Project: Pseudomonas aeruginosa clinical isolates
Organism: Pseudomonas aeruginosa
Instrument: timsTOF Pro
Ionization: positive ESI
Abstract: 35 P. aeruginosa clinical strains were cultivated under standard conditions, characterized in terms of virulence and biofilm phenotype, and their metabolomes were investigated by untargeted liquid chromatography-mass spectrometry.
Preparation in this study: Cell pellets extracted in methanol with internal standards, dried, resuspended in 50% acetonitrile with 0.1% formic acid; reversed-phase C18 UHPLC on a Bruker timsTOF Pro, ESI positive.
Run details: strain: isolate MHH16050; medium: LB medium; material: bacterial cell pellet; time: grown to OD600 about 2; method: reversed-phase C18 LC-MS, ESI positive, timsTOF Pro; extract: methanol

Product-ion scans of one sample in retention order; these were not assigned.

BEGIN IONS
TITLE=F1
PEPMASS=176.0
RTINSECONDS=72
70.7 100
71.7 4
113.4 58
114.3 7
114.4 4
115.4 3
116.3 9
159.1 19
END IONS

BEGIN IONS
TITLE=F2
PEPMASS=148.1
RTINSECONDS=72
56.8 13
84.6 100
84.6 30
85.6 3
85.6 3
85.6 3
102.4 15
130.2 3
130.3 3
END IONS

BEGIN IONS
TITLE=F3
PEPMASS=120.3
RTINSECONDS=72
56.8 84
57.8 13
57.8 3
58.8 5
74.7 100
84.6 8
102.4 12
102.5 14
103.5 2
120.3 10
END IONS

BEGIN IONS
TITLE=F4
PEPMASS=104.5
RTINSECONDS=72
45.9 3
45.9 1
58.8 22
59.8 3
60.8 39
69.7 1
87.6 4
104.5 100
END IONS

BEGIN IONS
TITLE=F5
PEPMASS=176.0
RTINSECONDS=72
70.7 100
71.7 3
113.4 58
114.3 6
114.4 2
115.4 3
116.3 9
159.1 16
END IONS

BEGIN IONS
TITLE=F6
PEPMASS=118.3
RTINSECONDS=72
58.8 49
59.8 33
118.3 100
END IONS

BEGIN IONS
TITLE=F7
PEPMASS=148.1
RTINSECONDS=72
56.8 13
84.6 100
85.6 3
102.4 17
130.2 7
END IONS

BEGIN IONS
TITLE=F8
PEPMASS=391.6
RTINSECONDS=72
82.6 38
84.6 18
84.6 11
128.3 100
173.0 25
183.9 11
190.9 65
192.9 7
200.9 15
320.1 13
END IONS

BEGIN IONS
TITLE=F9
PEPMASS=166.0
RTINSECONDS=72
56.8 52
74.7 100
74.7 4
75.6 13
84.6 3
84.6 2
102.4 19
149.1 11
END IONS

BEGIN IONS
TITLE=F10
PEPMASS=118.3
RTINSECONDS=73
58.8 43
59.8 36
118.3 100
END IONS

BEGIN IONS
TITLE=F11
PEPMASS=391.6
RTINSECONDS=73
82.6 50
84.6 32
84.6 11
128.3 100
129.2 14
173.0 30
190.9 85
200.9 14
256.9 13
320.1 22
END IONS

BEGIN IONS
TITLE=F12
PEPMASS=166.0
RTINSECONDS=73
56.8 51
74.7 100
74.7 8
75.6 12
84.6 4
85.6 5
102.4 25
149.1 12
166.0 3
END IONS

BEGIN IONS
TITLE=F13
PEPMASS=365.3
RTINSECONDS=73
128.3 7
164.0 5
173.0 7
184.9 5
197.9 19
198.9 10
202.9 57
209.8 5
219.8 30
365.3 100
END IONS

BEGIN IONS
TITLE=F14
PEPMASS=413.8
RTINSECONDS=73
150.1 14
179.9 16
194.9 21
205.8 12
212.9 31
222.8 21
240.8 76
368.3 45
396.6 13
413.8 100
END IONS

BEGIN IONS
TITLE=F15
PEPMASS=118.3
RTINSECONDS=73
58.8 63
59.8 39
118.3 100
END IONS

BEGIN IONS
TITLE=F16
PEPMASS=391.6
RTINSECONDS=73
82.6 31
84.6 25
84.6 12
128.3 100
173.0 36
183.9 10
190.9 91
200.9 17
256.9 10
320.1 23
END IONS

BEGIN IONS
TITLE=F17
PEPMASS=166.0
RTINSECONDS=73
56.8 44
58.8 3
65.7 3
74.7 100
74.7 7
75.6 8
102.4 22
149.1 6
END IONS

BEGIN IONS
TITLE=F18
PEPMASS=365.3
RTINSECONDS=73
118.3 8
128.3 5
184.9 6
187.9 10
197.9 5
198.9 7
202.9 38
203.9 7
219.8 10
365.3 100
END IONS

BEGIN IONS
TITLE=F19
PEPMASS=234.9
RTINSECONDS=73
58.8 15
59.8 12
118.3 100
119.3 5
END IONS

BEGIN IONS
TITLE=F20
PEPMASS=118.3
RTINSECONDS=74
58.8 71
59.8 44
118.3 100
END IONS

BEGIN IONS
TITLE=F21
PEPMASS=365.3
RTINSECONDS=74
85.6 8
85.6 6
140.2 6
147.2 6
177.0 6
197.9 7
198.9 9
202.9 60
219.8 14
365.3 100
END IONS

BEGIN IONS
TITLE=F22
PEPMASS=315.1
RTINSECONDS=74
70.7 100
84.6 70
129.3 19
140.2 30
141.2 21
147.2 8
169.0 11
187.0 19
243.9 47
315.1 8
END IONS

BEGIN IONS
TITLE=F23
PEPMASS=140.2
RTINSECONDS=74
56.8 3
63.8 4
74.7 6
81.6 5
81.6 18
82.6 3
96.5 100
97.5 3
114.4 4
140.2 50
END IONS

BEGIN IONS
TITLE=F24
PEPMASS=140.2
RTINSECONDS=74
53.8 6
71.7 2
74.7 8
81.6 10
81.6 13
95.5 7
96.5 100
97.5 6
114.4 4
140.2 37
END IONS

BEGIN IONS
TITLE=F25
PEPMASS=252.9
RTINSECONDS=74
56.8 4
70.7 4
81.6 7
82.6 4
83.6 25
93.5 14
110.4 100
116.3 6
156.1 9
234.9 10
END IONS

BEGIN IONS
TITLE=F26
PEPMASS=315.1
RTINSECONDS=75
70.7 100
84.6 77
129.3 20
140.2 26
141.2 22
147.2 16
169.0 15
187.0 37
243.9 55
315.1 14
END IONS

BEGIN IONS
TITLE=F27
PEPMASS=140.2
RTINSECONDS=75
53.8 12
74.7 6
81.6 4
81.6 19
84.6 2
96.5 100
97.5 5
114.4 4
115.4 3
140.2 79
END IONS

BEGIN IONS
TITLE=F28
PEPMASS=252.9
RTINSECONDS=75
56.8 6
70.7 4
81.6 4
83.6 21
93.5 13
110.4 100
111.4 4
116.3 7
156.1 7
234.9 12
END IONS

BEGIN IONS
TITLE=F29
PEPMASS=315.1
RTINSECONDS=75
70.7 100
84.6 69
129.3 10
130.3 8
140.2 26
141.2 22
147.2 22
187.0 25
225.9 8
243.9 49
END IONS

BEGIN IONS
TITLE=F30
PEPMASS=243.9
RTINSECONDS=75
56.8 10
70.7 100
84.6 81
101.5 17
129.3 10
139.2 11
167.0 24
185.0 17
208.9 25
226.9 19
END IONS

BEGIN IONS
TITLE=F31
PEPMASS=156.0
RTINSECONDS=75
56.8 11
82.6 22
83.6 12
93.5 11
95.5 11
96.5 8
110.4 100
111.4 9
112.4 9
156.0 9
END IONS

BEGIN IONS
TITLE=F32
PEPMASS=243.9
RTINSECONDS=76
67.7 10
70.7 100
84.6 51
130.2 14
139.2 15
147.1 13
167.0 9
185.0 16
208.9 18
226.9 9
END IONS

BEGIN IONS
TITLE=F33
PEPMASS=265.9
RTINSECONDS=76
56.8 15
81.6 19
83.6 21
84.6 44
84.6 13
110.4 100
176.0 30
219.9 14
220.9 71
248.8 35
END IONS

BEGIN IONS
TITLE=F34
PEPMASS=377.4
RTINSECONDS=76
70.7 19
74.7 18
84.6 65
102.4 25
130.2 11
133.2 100
181.9 14
198.9 14
216.9 54
244.8 16
END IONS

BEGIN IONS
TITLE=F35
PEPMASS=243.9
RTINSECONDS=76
70.7 100
84.6 7
84.6 29
130.2 9
139.2 7
147.1 19
167.0 10
185.0 16
208.9 11
243.9 6
END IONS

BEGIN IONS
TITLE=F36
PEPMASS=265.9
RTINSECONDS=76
56.8 24
81.6 20
83.6 20
84.6 46
84.6 16
93.5 17
110.4 100
176.0 37
220.9 58
248.8 36
END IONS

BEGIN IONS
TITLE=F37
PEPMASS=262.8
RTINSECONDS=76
70.7 57
84.6 100
84.6 16
88.5 60
102.4 26
130.2 66
136.2 33
148.1 70
164.0 25
184.9 44
END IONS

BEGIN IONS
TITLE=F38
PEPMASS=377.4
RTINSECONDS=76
70.7 20
74.7 39
84.6 82
87.6 18
102.4 53
133.2 100
198.9 20
216.9 62
226.8 17
244.8 19
END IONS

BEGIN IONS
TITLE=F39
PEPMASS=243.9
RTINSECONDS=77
70.7 100
84.6 9
129.3 4
130.2 12
139.2 5
147.1 27
185.0 13
208.9 7
226.9 5
243.9 8
END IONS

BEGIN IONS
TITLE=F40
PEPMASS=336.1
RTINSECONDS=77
56.8 23
74.7 55
84.6 41
106.4 18
140.2 31
168.0 17
185.0 27
202.9 100
216.9 32
230.8 22
END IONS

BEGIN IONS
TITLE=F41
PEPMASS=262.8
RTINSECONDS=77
56.8 26
70.7 57
74.7 30
84.6 100
88.5 89
102.4 48
130.2 90
136.2 46
148.1 55
184.9 60
END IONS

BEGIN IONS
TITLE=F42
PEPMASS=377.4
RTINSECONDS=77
70.7 20
74.7 50
84.6 100
88.5 20
102.4 76
133.2 98
198.9 19
216.9 73
226.8 30
244.8 19
END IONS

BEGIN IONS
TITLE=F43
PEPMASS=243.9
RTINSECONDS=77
70.7 100
71.7 4
84.6 4
84.6 7
130.2 12
147.1 22
185.0 4
208.9 3
226.9 2
243.9 6
END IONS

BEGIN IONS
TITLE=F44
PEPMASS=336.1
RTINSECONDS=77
56.8 16
74.7 52
84.6 45
102.4 21
140.2 21
168.0 15
185.0 15
202.9 100
216.9 18
230.8 13
END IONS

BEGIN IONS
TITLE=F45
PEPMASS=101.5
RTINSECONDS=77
55.3 7
55.8 100
56.8 67
59.8 58
60.8 6
72.7 18
73.7 6
83.6 18
84.6 14
101.5 18
END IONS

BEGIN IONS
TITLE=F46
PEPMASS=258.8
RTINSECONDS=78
70.7 37
83.6 15
84.6 58
84.6 26
104.5 15
110.4 100
111.4 15
125.3 14
148.1 13
156.1 13
END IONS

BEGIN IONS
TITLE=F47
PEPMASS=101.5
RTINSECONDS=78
55.8 100
56.8 43
57.8 5
58.8 6
59.8 42
72.7 5
73.7 4
83.6 33
84.6 8
101.5 6
END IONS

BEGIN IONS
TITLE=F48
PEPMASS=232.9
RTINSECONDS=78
58.8 7
70.7 100
72.7 13
73.7 12
101.4 24
115.4 34
116.3 15
118.3 36
152.1 8
196.9 21
END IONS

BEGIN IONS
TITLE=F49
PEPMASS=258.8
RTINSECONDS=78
56.8 21
70.7 45
83.6 20
84.6 100
84.6 33
86.6 31
110.4 75
155.1 22
155.1 20
198.9 24
END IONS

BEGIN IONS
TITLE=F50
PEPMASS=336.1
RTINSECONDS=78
56.8 20
74.7 57
84.6 48
102.4 23
140.2 25
168.0 22
185.0 18
202.9 100
216.9 31
230.8 18
END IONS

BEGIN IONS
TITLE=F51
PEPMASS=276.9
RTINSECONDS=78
56.8 8
84.6 100
84.6 7
85.6 5
102.4 22
116.3 2
130.2 26
148.1 23
194.9 4
240.8 7
END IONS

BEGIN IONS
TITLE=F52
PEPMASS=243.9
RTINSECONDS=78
70.7 100
71.7 4
84.6 4
130.2 12
147.1 32
185.0 4
226.9 3
243.9 8
END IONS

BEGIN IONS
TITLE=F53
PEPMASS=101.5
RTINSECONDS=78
55.8 100
56.8 40
59.8 29
59.8 5
72.7 10
82.6 5
83.6 21
84.6 8
101.5 8
101.5 5
END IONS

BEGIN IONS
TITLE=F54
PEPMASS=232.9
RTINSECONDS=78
70.7 100
72.7 21
101.4 23
115.4 57
116.3 24
118.3 26
133.2 11
152.1 10
196.9 15
197.9 13
END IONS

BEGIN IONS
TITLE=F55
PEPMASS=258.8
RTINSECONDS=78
56.8 19
70.7 63
84.6 100
84.6 52
86.6 19
110.4 60
130.3 23
147.2 25
155.1 32
198.9 33
END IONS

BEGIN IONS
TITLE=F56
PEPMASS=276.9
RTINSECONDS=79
56.8 11
84.6 100
84.6 4
102.4 24
116.3 3
130.2 30
148.1 34
161.1 4
167.0 4
240.8 8
END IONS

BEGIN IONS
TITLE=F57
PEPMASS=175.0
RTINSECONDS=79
56.8 9
70.7 100
84.6 12
84.6 23
112.4 54
113.4 20
114.3 3
116.3 6
130.3 8
159.1 4
END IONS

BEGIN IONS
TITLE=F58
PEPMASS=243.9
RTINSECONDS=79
70.7 100
71.7 4
84.6 4
84.6 6
130.2 14
147.1 28
185.0 3
226.9 3
243.9 5
END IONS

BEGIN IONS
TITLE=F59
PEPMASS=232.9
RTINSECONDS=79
70.7 100
71.7 9
72.7 57
101.4 17
115.4 38
116.3 30
118.3 22
133.2 19
152.1 10
196.9 12
END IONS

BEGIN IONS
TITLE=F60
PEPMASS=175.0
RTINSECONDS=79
56.8 4
70.7 100
71.7 3
84.6 5
84.6 17
112.4 61
113.4 18
116.3 8
130.3 9
159.1 6
END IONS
